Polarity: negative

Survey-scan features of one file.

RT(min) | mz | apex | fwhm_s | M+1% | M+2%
0.05 | 469.786 | 8.1e0 | 2 | - | -
0.07 | 134.989 | 1.3e1 | 10 | - | -
0.08 | 118.996 | 1.1e1 | 2 | - | -
0.10 | 164.905 | 3.0e0 | 4 | - | -
0.11 | 146.941 | 1.8e1 | 8 | - | -
0.11 | 147.888 | 2.0e0 | 4 | - | -
0.12 | 132.871 | 3.0e0 | 10 | - | -
0.12 | 176.920 | 2.0e0 | 4 | - | -
0.15 | 206.979 | 2.1e1 | 12 | - | -
0.17 | 145.939 | 8.1e0 | 4 | - | -
0.17 | 134.862 | 4.1e0 | 6 | - | -
0.17 | 158.883 | 4.1e0 | 3 | - | -
0.17 | 105.934 | 3.0e0 | 4 | - | -
0.18 | 307.859 | 1.2e1 | 4 | - | -
0.19 | 134.872 | 4.5e0 | 8 | - | -
0.19 | 173.875 | 1.3e1 | 8 | - | -
0.19 | 270.871 | 7.3e0 | 4 | - | -
0.20 | 146.878 | 5.1e0 | 3 | - | -
0.21 | 136.915 | 5.1e0 | 5 | - | -
0.22 | 183.017 | 1.5e1 | 14 | - | -
0.22 | 619.991 | 3.0e0 | 3 | - | -
0.22 | 174.956 | 3.0e0 | 2 | - | -
0.23 | 162.896 | 1.1e1 | 6 | - | -
0.23 | 161.889 | 6.1e0 | 5 | - | -
0.25 | 453.777 | 4.1e0 | 3 | - | -
0.25 | 159.897 | 7.1e0 | 5 | - | -
0.27 | 134.868 | 4.1e0 | 4 | - | -
0.29 | 162.985 | 2.1e1 | 11 | - | -
0.30 | 190.931 | 2.0e1 | 3 | - | -
0.32 | 105.938 | 6.1e0 | 4 | - | -
0.32 | 164.894 | 3.0e0 | 5 | - | -
0.34 | 218.872 | 6.1e0 | 5 | - | -
0.35 | 148.911 | 2.0e0 | 3 | - | -
0.36 | 183.016 | 1.3e1 | 4 | - | -
0.36 | 136.924 | 3.0e0 | 5 | - | -
0.36 | 173.874 | 1.3e1 | 4 | - | -
0.36 | 161.894 | 7.1e0 | 4 | - | -
0.36 | 115.922 | 4.1e0 | 5 | - | -
0.37 | 102.953 | 2.2e1 | 5 | - | -
0.38 | 263.880 | 6.1e0 | 4 | - | -
0.39 | 146.943 | 1.7e1 | 5 | - | -
0.40 | 105.942 | 4.1e0 | 4 | - | -
0.41 | 145.936 | 7.1e0 | 5 | - | -
0.41 | 118.993 | 1.0e1 | 3 | - | -
0.41 | 274.827 | 3.0e0 | 3 | - | -
0.42 | 210.959 | 5.1e0 | 5 | - | -
0.43 | 112.999 | 3.0e0 | 4 | - | -
0.43 | 100.939 | 2.0e0 | 4 | - | -
0.44 | 118.988 | 7.1e0 | 3 | - | -
0.44 | 184.891 | 3.0e0 | 5 | - | -
0.45 | 159.902 | 8.1e0 | 2 | - | -
0.45 | 469.783 | 7.0e0 | 5 | - | -
0.47 | 173.869 | 1.0e1 | 5 | - | -
0.47 | 128.930 | 6.1e0 | 3 | - | -
0.47 | 150.920 | 6.1e0 | 2 | - | -
0.47 | 336.843 | 3.0e0 | 3 | - | -
0.49 | 134.988 | 1.2e1 | 7 | - | -
0.49 | 145.931 | 1.2e1 | 2 | - | -
0.49 | 115.918 | 2.0e0 | 4 | - | -
0.50 | 210.955 | 7.1e0 | 3 | - | -
0.50 | 134.869 | 7.1e0 | 6 | - | -
0.52 | 103.919 | 1.2e1 | 4 | - | -
0.52 | 102.949 | 2.5e1 | 5 | - | -
0.52 | 174.885 | 6.1e0 | 4 | - | -
0.52 | 161.891 | 3.0e0 | 5 | - | -
0.53 | 159.894 | 7.1e0 | 5 | - | -
0.54 | 105.934 | 4.1e0 | 5 | - | -
0.55 | 496.734 | 3.0e0 | 5 | - | -
0.56 | 112.984 | 6.1e0 | 8 | - | -
0.57 | 234.912 | 4.1e0 | 6 | - | -
0.58 | 146.940 | 1.8e1 | 14 | - | -
0.58 | 118.994 | 1.1e1 | 7 | - | -
0.59 | 156.896 | 5.1e0 | 5 | - | -
0.60 | 162.892 | 1.2e1 | 6 | - | -
0.60 | 279.858 | 4.1e0 | 4 | - | -
0.60 | 152.900 | 4.1e0 | 4 | - | -
0.62 | 190.932 | 1.7e1 | 3 | - | -
0.62 | 183.016 | 1.6e1 | 7 | - | -
0.63 | 146.945 | 1.8e1 | 3 | - | -
0.63 | 164.904 | 2.0e0 | 7 | - | -
0.63 | 100.957 | 3.0e0 | 3 | - | -
0.65 | 116.929 | 1.6e1 | 9 | - | -
0.66 | 162.984 | 3.5e1 | 3 | - | -
0.66 | 178.980 | 2.4e1 | 2 | - | -
0.66 | 118.995 | 1.7e1 | 4 | - | -
0.66 | 115.923 | 5.1e0 | 4 | - | -
0.67 | 206.978 | 3.5e1 | 3 | - | -
0.67 | 102.951 | 3.0e1 | 20 | - | -
0.67 | 134.991 | 2.4e1 | 3 | - | -
0.71 | 118.967 | 3.7e1 | 2 | - | -
0.71 | 895.778 | 2.9e1 | 3 | - | -
0.71 | 789.782 | 1.4e1 | 3 | - | -
0.71 | 538.874 | 1.3e1 | 3 | - | -
0.72 | 574.848 | 3.9e1 | 2 | - | -
0.72 | 734.842 | 3.7e1 | 3 | - | -
0.72 | 1009.762 | 3.5e1 | 2 | - | -
0.72 | 1232.739 | 3.3e1 | 3 | - | -
0.72 | 573.857 | 3.1e1 | 3 | - | -
0.72 | 1380.712 | 2.8e1 | 3 | - | -
0.72 | 1124.760 | 2.6e1 | 3 | - | -
